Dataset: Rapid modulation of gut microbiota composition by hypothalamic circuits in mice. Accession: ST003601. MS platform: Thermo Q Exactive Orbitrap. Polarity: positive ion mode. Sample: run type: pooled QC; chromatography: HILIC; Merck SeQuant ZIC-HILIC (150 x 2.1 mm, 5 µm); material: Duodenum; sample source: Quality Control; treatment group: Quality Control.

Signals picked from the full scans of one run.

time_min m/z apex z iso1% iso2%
23.99 213.9415 3.0e4 - - -
23.99 202.1437 2.8e4 - - -
23.99 282.1192 2.2e4 - - -
24.04 76.0393 3.2e5 - - -
24.04 259.9341 2.1e4 - - -
24.20 83.0580 3.3e5 - - -
24.20 62.0603 3.2e5 - - -
24.20 60.0447 1.9e5 - - -
24.20 118.0661 1.3e5 - - -
24.20 83.0811 1.0e5 - - -
24.20 190.1261 2.0e4 - - -
24.31 118.0862 6.4e5 - - -
24.31 82.0527 5.4e4 - - -
24.31 145.1083 2.3e4 - - -
24.36 94.0525 3.2e5 - - -
24.36 83.0802 1.1e5 - - -
24.47 426.3206 2.7e4 - - -
24.52 118.0862 8.5e5 - - -
24.52 79.9898 5.4e5 - - -
24.52 84.0574 3.7e5 - - -
24.52 76.0393 2.3e5 - - -
24.52 62.0603 2.1e5 - - -
24.52 114.0704 5.7e4 - - -
24.52 114.0628 5.5e4 - - -
24.52 610.5399 4.4e4 - - -
24.52 96.0574 4.0e4 - - -
24.52 209.1382 2.6e4 - - -
24.52 112.0393 2.2e4 - - -
24.57 137.0458 7.0e5 - - -
24.74 74.0601 5.2e5 - - -
24.74 141.1134 4.0e5 - - -
24.74 83.0580 3.8e5 - - -
24.74 94.0525 3.8e5 - - -
24.74 72.0808 1.7e5 - - -
24.74 225.2072 1.1e5 - - -
24.74 110.0600 8.4e4 - - -
24.74 81.0252 4.6e4 - - -
24.74 268.9802 2.3e4 - - -
24.74 154.1226 2.3e4 - - -
24.79 82.0481 6.6e5 - - -
24.79 108.0574 4.3e4 - - -
24.79 95.0634 3.2e4 - - -
24.79 151.0865 2.7e4 - - -
24.79 148.0426 2.2e4 - - -
24.79 159.1127 2.1e4 - - -
24.90 83.0798 8.1e4 - - -
25.00 114.0621 5.1e4 - - -
25.06 118.0863 7.4e5 - - -
25.06 94.0525 3.8e5 - - -
25.06 76.0393 2.6e5 - - -
25.11 62.0603 1.5e5 - - -
25.16 88.0757 8.2e5 - - -
25.16 84.0574 4.1e5 - - -
25.16 83.0805 1.4e5 - - -
25.22 181.0719 2.2e4 - - -
25.27 61.0399 1.7e5 - - -
25.33 84.0574 3.9e5 - - -
25.33 96.0637 3.3e5 - - -
25.33 60.0447 1.8e5 - - -
25.33 72.0808 1.5e5 - - -
25.33 83.0406 1.4e5 - - -
25.33 82.0526 6.2e4 - - -
25.33 95.0634 3.9e4 - - -
25.49 123.0552 4.1e5 - - -
25.49 195.9934 3.7e4 - - -
25.54 130.1590 9.6e5 - - -
25.54 115.0695 2.5e5 - - -
25.54 72.0808 1.6e5 - - -
25.54 157.0058 2.1e4 - - -
25.59 96.0573 5.0e4 - - -
25.65 88.0756 6.8e5 - - -
25.65 123.0552 3.8e5 - - -
25.65 82.0525 5.5e4 - - -
25.65 198.0042 2.8e4 - - -
25.70 83.0807 1.8e5 - - -
25.70 137.1034 3.7e4 - - -
25.70 362.8987 2.1e4 - - -
25.76 81.0260 2.9e4 - - -
25.81 79.9898 4.6e5 - - -
25.81 110.0600 7.0e4 - - -
25.81 183.9851 3.0e4 - - -
25.81 124.0393 2.5e4 - - -
25.86 90.0549 8.7e5 - - -
25.86 67.0418 3.5e5 - - -
25.86 60.0447 2.1e5 - - -
25.86 267.9623 5.7e4 - - -
25.86 277.9097 2.1e4 - - -
25.92 116.0705 6.3e5 - - -
25.92 250.9723 4.5e4 - - -
25.92 425.3367 3.0e4 - - -
25.92 426.3207 2.1e4 - - -
25.92 83.0740 2.0e4 - - -
25.97 130.1590 8.7e5 - - -
25.97 146.9803 7.9e5 - - -
25.97 108.0681 4.2e5 - - -
25.97 94.0525 4.0e5 - - -
25.97 141.1134 3.8e5 - - -
25.97 123.0552 3.6e5 - - -
25.97 76.0393 2.7e5 - - -
25.97 80.9479 1.3e5 - - -
25.97 81.0641 4.8e4 - - -
25.97 114.0629 4.8e4 - - -
26.02 96.0637 3.5e5 - - -
26.02 90.0942 2.1e4 - - -
26.13 94.0525 4.2e5 - - -
26.13 81.0424 1.1e5 - - -
26.13 81.0251 5.3e4 - - -
26.13 83.0764 2.6e4 - - -
26.13 183.9651 2.3e4 - - -
26.13 222.9541 2.1e4 - - -
26.18 85.0761 2.2e4 - - -
26.24 114.0708 2.3e4 - - -
26.24 234.9563 2.2e4 - - -
26.29 108.0681 4.5e5 - - -
26.29 76.0393 2.0e5 - - -
26.34 83.0804 1.9e5 - - -
26.34 82.0525 6.3e4 - - -
26.34 95.0635 4.3e4 - - -
26.34 114.0702 3.5e4 - - -
26.34 157.0058 2.5e4 - - -
26.40 218.9810 3.6e4 - - -
26.45 266.8765 4.5e4 - - -
26.45 183.8965 2.4e4 - - -
26.50 130.1590 8.1e5 - - -
26.50 208.9182 1.7e5 - - -
26.50 293.8956 7.0e4 - - -
26.50 227.9254 3.6e4 - - -
26.50 233.9706 3.4e4 - - -
26.56 72.0808 1.5e5 - - -
26.56 134.9664 3.0e4 - - -
26.56 362.8987 2.7e4 - - -
26.56 274.8656 2.6e4 - - -
26.56 301.8846 2.5e4 - - -
26.61 76.0393 2.5e5 - - -
26.61 96.0574 5.8e4 - - -
26.61 224.8920 3.4e4 - - -
26.66 108.0681 5.5e5 - - -
26.66 66.0340 2.3e5 - - -
26.66 82.0526 7.9e4 - - -
26.66 232.9884 2.9e4 - - -
26.66 149.9967 2.4e4 - - -
26.72 132.1018 9.6e5 - - -
26.72 94.0525 5.0e5 - - -
26.72 192.9443 4.4e5 - - -
26.72 165.9253 1.8e5 - - -
26.72 80.9479 1.7e5 - - -
26.72 277.9216 1.2e5 - - -
26.72 181.8992 7.0e4 - - -
26.72 167.9223 6.4e4 - - -
26.72 114.0704 4.0e4 - - -
26.72 83.0720 3.0e4 - - -
26.72 223.8837 2.9e4 - - -
26.77 118.0862 8.4e5 - - -
26.77 90.0549 8.4e5 - - -
26.77 137.0457 7.5e5 - - -
26.77 240.9434 7.1e4 - - -
26.77 252.8997 3.0e4 - - -
26.77 149.0709 2.3e4 - - -
26.77 142.0862 2.2e4 - - -
26.77 132.9871 2.1e4 - - -
26.82 116.0705 7.4e5 - - -
26.82 62.0603 1.8e5 - - -
26.82 61.0286 1.3e5 - - -
26.82 141.9581 8.5e4 - - -
26.82 201.9908 7.8e4 - - -
26.82 167.0814 2.5e4 - - -
26.82 137.1031 2.4e4 - - -
26.82 215.1389 2.3e4 - - -
26.82 190.0198 2.1e4 - - -
26.82 351.8537 2.1e4 - - -
26.88 85.0841 2.7e4 - - -
26.93 299.9122 2.5e4 - - -
26.93 104.0369 2.1e4 - - -
26.98 148.9933 7.6e5 - - -
26.98 79.9898 4.7e5 - - -
26.98 67.0418 3.8e5 - - -
26.98 141.1134 3.8e5 - - -
26.98 60.0447 2.9e5 - - -
26.98 60.0810 1.9e5 - - -
26.98 250.9027 7.3e4 - - -
26.98 96.0573 6.7e4 - - -
26.98 108.0574 4.9e4 - - -
27.04 83.0806 2.0e5 - - -
27.04 72.0808 1.5e5 - - -
27.04 81.0643 5.7e4 - - -
27.04 276.8627 2.3e4 - - -
27.09 79.0292 4.8e5 - - -
27.09 159.1239 2.3e4 - - -
27.20 130.1590 7.4e5 - - -
27.20 137.0457 5.2e5 - - -
27.20 83.0398 1.9e5 - - -
27.20 332.8244 2.8e4 - - -
27.25 79.0291 5.4e5 - - -
27.25 162.0760 2.3e4 - - -
27.25 224.1853 2.2e4 - - -
27.25 313.9281 2.0e4 - - -
27.36 307.8022 2.6e4 - - -
27.41 83.0802 1.7e5 - - -
27.41 95.0572 6.5e4 - - -
27.41 81.0248 5.6e4 - - -
